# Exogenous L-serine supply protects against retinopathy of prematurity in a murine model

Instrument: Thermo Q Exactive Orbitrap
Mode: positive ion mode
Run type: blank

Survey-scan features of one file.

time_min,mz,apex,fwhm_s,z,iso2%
8.87,97.0763,1.3e5,6,-,-
8.87,112.0870,1.3e5,6,-,-
8.87,84.0560,1.1e5,6,-,-
8.87,75.0558,1.0e5,6,-,-
8.87,110.0714,8.8e4,6,-,-
8.87,140.0815,8.6e4,6,-,-
8.87,75.1002,8.5e4,6,-,-
8.87,102.1279,6.4e4,311,-,-
8.87,141.1382,5.9e4,15,-,-
8.87,113.0710,5.8e4,6,-,-
8.87,89.0713,5.6e4,6,-,-
8.87,114.0662,5.1e4,6,-,-
8.87,126.0659,4.7e4,6,-,-
8.87,122.0712,4.6e4,6,-,-
8.92,104.0707,4.9e5,409,-,-
8.98,307.0264,4.8e4,202,-,-
9.22,105.9535,6.0e4,17,-,-
9.24,229.0495,5.0e5,204,1,-
9.26,239.0004,1.7e5,394,-,-
9.29,124.0867,1.9e5,41,-,-
9.33,103.9554,1.8e5,40,-,-
9.56,118.0862,4.3e5,14,1,-
9.58,103.9554,1.6e5,12,-,-
9.65,124.0867,1.9e5,6,-,-
9.65,105.9535,6.1e4,23,-,-
9.72,149.0228,5.5e5,10,1,-
9.72,210.9970,5.3e4,10,-,-
9.79,103.9553,1.6e5,16,-,-
9.86,124.0867,1.8e5,5,-,-
9.86,124.0999,4.5e4,14,-,-
9.88,72.0813,1.9e5,210,1,-
9.88,182.0805,6.2e4,14,1,-
9.93,192.1076,1.7e5,12,-,-
9.93,145.0991,5.2e4,12,-,-
10.02,105.9535,5.8e4,8,-,-
10.07,124.0867,1.7e5,11,-,-
10.07,236.1483,4.9e4,12,1,-
10.11,103.9554,1.5e5,12,-,-
10.16,348.0692,4.9e4,8,-,-
10.18,268.1030,7.9e4,10,1,-
10.23,124.0867,1.7e5,11,-,-
10.23,105.9535,6.5e4,17,-,-
10.32,203.0518,7.7e4,14,-,-
10.43,105.9535,5.7e4,11,-,-
10.46,103.9554,1.6e5,18,-,-
10.64,103.9553,1.5e5,8,-,-
10.69,105.9535,6.2e4,22,-,-
10.73,277.0884,5.1e4,195,-,-
10.78,116.0706,3.4e5,12,1,-
10.80,122.0840,2.3e5,11,-,-
10.80,124.0868,1.8e5,107,-,-
10.80,70.0657,5.9e4,12,-,-
10.92,205.0675,4.7e4,14,-,-
10.96,103.9554,1.6e5,14,-,-
11.08,103.9554,1.6e5,11,-,-
11.19,84.0448,5.2e4,12,-,-
11.22,148.0599,1.9e5,11,1,-
11.22,130.0497,5.7e4,19,-,-
11.22,154.0738,5.3e4,10,-,-
11.35,103.9554,1.5e5,12,-,-
11.38,88.0761,1.0e5,206,-,-
11.42,103.9554,1.6e5,8,-,-
11.42,185.1642,1.6e5,28,1,-
11.51,247.1392,6.1e4,10,-,-
11.51,134.0445,5.5e4,12,-,-
11.56,125.0758,9.2e4,12,1,-
11.56,120.0655,5.8e4,14,-,-
11.68,103.9554,1.5e5,14,-,-
11.70,105.9535,5.6e4,14,-,-
11.72,252.1432,8.0e4,122,1,-
11.72,120.0475,5.1e4,232,-,-
11.72,99.0919,5.1e4,25,-,-
11.84,162.1120,8.1e4,11,-,-
11.86,128.9533,1.2e5,196,-,-
11.86,174.0868,9.1e4,82,1,-
11.93,103.9554,1.5e5,22,-,-
12.00,168.0762,4.5e4,18,-,-
12.02,160.1803,1.2e5,135,-,-
12.02,90.0554,8.3e4,12,-,-
12.07,158.1535,3.0e5,15,1,-
12.07,247.1077,4.7e4,113,1,-
12.09,132.0765,6.1e5,11,1,1
12.12,105.9536,5.5e4,25,-,-
12.16,147.0759,4.5e5,11,1,-
12.16,130.0497,4.4e5,11,1,-
12.16,124.0868,1.7e5,381,-,-
12.16,84.0448,1.3e5,12,-,-
12.18,365.1042,1.8e5,11,1,-
12.28,105.9535,5.2e4,8,-,-
12.30,220.9245,6.3e4,39,-,-
12.37,142.9478,8.9e4,36,-,-
12.39,148.0599,8.1e4,36,1,-
12.51,200.9971,1.2e5,43,-,-
12.53,103.9553,1.3e5,37,-,-
12.53,256.9268,4.6e4,34,-,-
12.56,156.0762,1.2e6,24,1,-
12.56,152.0562,5.0e4,38,-,-
12.58,110.0713,4.6e5,24,1,1
12.58,258.1091,1.6e5,11,1,-
12.58,276.9197,5.3e4,36,-,-
12.60,165.0874,9.6e5,22,-,-
12.60,364.0638,5.5e4,15,1,-
12.63,118.0791,3.1e5,22,-,-
12.67,106.0500,2.7e5,11,-,-
12.69,110.0571,1.8e5,10,-,-
12.72,76.0398,7.4e4,8,-,-
12.74,198.9427,1.0e5,36,-,-
12.74,254.9378,1.0e5,51,-,-
12.77,176.9609,4.3e5,45,-,-
12.79,146.0920,1.3e5,15,1,-
12.81,277.1020,1.0e5,11,1,-
12.81,260.9636,5.8e4,16,-,-
12.81,133.0275,5.1e4,13,-,-
12.83,248.0207,5.5e4,12,-,-
12.90,137.9828,5.1e4,16,-,-
12.90,236.9273,4.5e4,17,-,-
12.92,262.8868,4.9e4,19,-,-
12.99,142.9382,1.3e5,20,-,-
13.12,142.0261,4.5e5,15,1,-
13.12,164.0078,1.6e5,18,-,-
13.12,220.0029,1.0e5,17,-,-
13.15,176.1024,4.7e5,10,1,-
13.15,159.0759,4.6e5,10,1,-
13.15,241.9846,5.9e4,21,-,-
13.15,113.0710,4.6e4,10,-,-
13.19,103.9554,1.2e5,22,-,-
13.38,105.9535,4.8e4,39,-,-
13.42,142.9478,6.4e4,181,-,-
13.47,220.9246,5.6e4,208,-,-
13.63,105.9536,5.2e4,40,-,-
13.65,613.1577,2.0e5,10,1,8
13.65,307.0820,1.6e5,8,-,-
13.65,635.1395,5.9e4,8,1,-
13.68,184.0727,1.2e6,21,1,1
13.68,262.0496,8.5e4,21,-,-
13.86,215.0154,4.5e4,62,-,-
14.09,103.9554,1.3e5,69,-,-
14.13,399.1434,1.9e5,26,1,-
14.44,105.9535,5.0e4,13,-,-
14.51,105.9536,4.9e4,8,-,-
14.67,105.9535,5.2e4,8,-,-
14.76,156.0763,6.5e4,62,-,-
15.06,105.9535,4.8e4,10,-,-
15.19,103.9554,1.1e5,19,-,-
15.24,106.0864,1.8e5,29,-,-
15.28,103.9554,1.1e5,12,-,-
15.42,105.9535,4.5e4,17,-,-
15.61,90.0917,1.2e5,26,-,-
15.65,344.0576,5.9e5,8,1,2
15.65,322.0757,4.7e5,8,1,-
15.65,360.0314,8.6e4,8,1,-
15.65,304.0652,5.1e4,8,-,-
15.65,366.0396,4.9e4,8,1,-
15.86,225.1259,7.0e4,292,-,-
15.95,105.9536,4.6e4,15,-,-
15.97,229.0495,4.5e5,185,-,-
15.97,263.0368,6.5e4,156,-,-
16.09,72.0813,2.3e5,196,-,-
16.11,263.0817,6.2e4,135,-,-
16.20,247.1078,9.9e4,100,-,-
16.25,160.1803,1.5e5,186,1,-
16.25,281.0473,1.4e5,152,-,-
16.27,239.0005,2.6e5,175,-,-
16.27,120.0475,8.1e4,189,-,-
16.30,103.9554,1.1e5,69,-,-
16.39,128.9533,1.0e5,160,-,-
16.41,138.1050,5.1e4,25,-,-
16.50,130.0973,8.5e4,27,-,-
16.66,257.9317,3.1e6,17,1,1
16.66,262.8871,7.2e5,28,-,-
16.66,514.8570,1.3e5,11,-,-
16.66,274.9583,9.0e4,16,-,-
16.66,335.9088,8.4e4,22,-,-
16.66,519.8123,7.5e4,16,-,-
16.66,497.8303,6.9e4,15,-,-
16.66,278.8611,6.7e4,27,-,-
16.77,284.8690,2.4e5,45,-,-
16.77,340.8644,5.5e4,34,-,-
16.77,105.9535,4.5e4,20,-,-
16.79,197.9878,2.0e5,456,-,-
16.79,300.8430,5.4e4,46,-,-
16.88,199.0081,5.7e4,476,-,-
17.14,105.9535,5.6e4,14,-,-
17.16,103.9554,1.1e5,15,-,-
17.34,90.0917,1.3e5,51,-,-
17.41,103.9554,1.1e5,41,-,-
17.41,247.1077,5.7e4,99,-,-
17.48,105.9535,4.6e4,21,-,-
18.40,104.1071,2.6e5,32,-,-
18.49,103.9554,1.1e5,53,-,-
18.65,87.0921,6.0e4,123,-,-
18.79,337.8978,9.6e4,14,-,-
18.93,103.9554,1.1e5,11,-,-
19.09,103.9554,9.7e4,8,-,-
19.11,281.0473,1.5e5,262,-,-
19.29,138.0578,6.8e4,296,-,-
19.29,263.0368,6.7e4,241,-,-
19.46,103.9554,1.1e5,30,-,-
19.59,239.0005,3.1e5,274,-,-
19.62,203.1496,1.7e5,25,1,-
